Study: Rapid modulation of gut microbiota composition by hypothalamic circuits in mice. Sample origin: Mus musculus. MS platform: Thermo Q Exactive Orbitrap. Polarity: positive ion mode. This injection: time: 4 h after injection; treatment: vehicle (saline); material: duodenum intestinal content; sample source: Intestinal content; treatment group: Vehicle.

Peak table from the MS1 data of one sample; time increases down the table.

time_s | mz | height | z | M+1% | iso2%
1116 | 284.133 | 1.1e5 | - | - | -
1116 | 120.095 | 6.1e4 | - | - | -
1116 | 159.149 | 5.2e4 | - | - | -
1116 | 121.084 | 4.7e4 | - | - | -
1119 | 246.156 | 4.9e5 | - | - | -
1125 | 218.150 | 2.7e5 | - | - | -
1125 | 206.152 | 2.5e5 | 2 | 26 | -
1125 | 261.155 | 6.5e4 | - | - | -
1128 | 275.171 | 8.3e4 | - | - | -
1128 | 175.144 | 6.4e4 | - | - | -
1128 | 85.076 | 5.1e4 | - | - | -
1128 | 115.073 | 4.1e4 | - | - | -
1132 | 144.982 | 1.2e6 | - | - | -
1132 | 348.310 | 6.4e4 | - | - | -
1132 | 155.974 | 3.8e4 | - | - | -
1135 | 234.145 | 3.9e5 | - | - | -
1135 | 81.064 | 4.0e4 | - | - | -
1135 | 150.112 | 3.5e4 | - | - | -
1135 | 92.037 | 3.5e4 | - | - | -
1138 | 130.134 | 6.5e4 | - | - | -
1141 | 170.129 | 3.9e4 | - | - | -
1145 | 156.149 | 2.2e5 | - | - | -
1145 | 132.098 | 5.3e4 | - | - | -
1148 | 369.263 | 3.5e4 | - | - | -
1151 | 144.982 | 1.1e6 | - | - | -
1151 | 88.076 | 1.1e6 | - | - | -
1151 | 88.112 | 2.3e5 | - | - | -
1151 | 109.076 | 1.2e5 | - | - | -
1151 | 156.113 | 8.6e4 | - | - | -
1151 | 123.100 | 3.8e4 | - | - | -
1151 | 267.172 | 3.5e4 | - | - | -
1151 | 393.297 | 3.4e4 | - | - | -
1151 | 214.253 | 3.4e4 | - | - | -
1154 | 130.159 | 9.9e5 | - | - | -
1154 | 141.113 | 5.3e5 | - | - | -
1154 | 110.060 | 1.8e5 | - | - | -
1154 | 238.099 | 6.6e4 | - | - | -
1154 | 190.979 | 4.2e4 | - | - | -
1154 | 174.953 | 3.5e4 | - | - | -
1157 | 137.046 | 1.1e6 | - | - | -
1157 | 160.133 | 4.6e4 | - | - | -
1157 | 228.134 | 4.3e4 | - | - | -
1161 | 144.150 | 7.9e4 | - | - | -
1161 | 110.055 | 4.1e4 | - | - | -
1161 | 127.123 | 3.5e4 | - | - | -
1164 | 83.081 | 7.9e4 | - | - | -
1167 | 117.139 | 3.8e4 | - | - | -
1170 | 137.046 | 1.4e6 | - | - | -
1170 | 126.055 | 1.0e6 | - | - | -
1170 | 145.170 | 2.5e5 | - | - | -
1170 | 118.066 | 2.4e5 | - | - | -
1174 | 114.062 | 2.5e5 | - | - | -
1174 | 161.165 | 1.3e5 | - | - | -
1174 | 635.543 | 5.5e4 | - | - | -
1174 | 167.922 | 3.7e4 | - | - | -
1174 | 178.086 | 3.5e4 | - | - | -
1180 | 192.944 | 1.6e5 | - | - | -
1180 | 277.922 | 5.5e4 | - | - | -
1180 | 353.268 | 4.5e4 | - | - | -
1180 | 230.915 | 4.2e4 | - | - | -
1180 | 223.962 | 3.5e4 | - | - | -
1183 | 83.080 | 1.4e5 | - | - | -
1183 | 156.066 | 5.0e4 | - | - | -
1190 | 144.982 | 1.2e6 | - | - | -
1190 | 165.925 | 9.3e4 | - | - | -
1190 | 114.102 | 8.0e4 | - | - | -
1193 | 107.967 | 8.6e5 | - | - | -
1193 | 142.948 | 8.3e4 | - | - | -
1193 | 92.059 | 3.8e4 | - | - | -
1193 | 115.073 | 3.7e4 | - | - | -
1196 | 114.034 | 7.2e4 | - | - | -
1196 | 175.954 | 6.5e4 | - | - | -
1199 | 104.071 | 1.0e6 | - | - | -
1199 | 123.055 | 9.3e5 | - | - | -
1199 | 113.084 | 5.8e5 | - | - | -
1199 | 141.113 | 5.2e5 | - | - | -
1199 | 61.040 | 4.1e5 | - | - | -
1199 | 134.069 | 3.4e5 | - | - | -
1199 | 136.087 | 3.3e5 | - | - | -
1199 | 114.063 | 2.6e5 | - | - | -
1199 | 110.060 | 1.7e5 | - | - | -
1199 | 634.540 | 1.4e5 | - | - | -
1199 | 138.049 | 1.1e5 | - | - | -
1199 | 114.055 | 1.1e5 | - | - | -
1199 | 396.310 | 6.1e4 | - | - | -
1199 | 295.226 | 4.3e4 | - | - | -
1199 | 267.171 | 3.8e4 | - | - | -
1199 | 95.056 | 3.4e4 | - | - | -
1202 | 150.058 | 1.8e6 | - | - | -
1202 | 112.083 | 3.3e5 | - | - | -
1202 | 114.062 | 2.4e5 | - | - | -
1202 | 121.084 | 6.8e4 | - | - | -
1202 | 208.918 | 6.7e4 | - | - | -
1202 | 114.073 | 5.5e4 | - | - | -
1202 | 217.154 | 5.2e4 | - | - | -
1202 | 124.039 | 5.0e4 | - | - | -
1202 | 190.107 | 4.9e4 | - | - | -
1202 | 172.133 | 4.9e4 | - | - | -
1202 | 149.074 | 4.9e4 | - | - | -
1202 | 198.097 | 4.3e4 | - | - | -
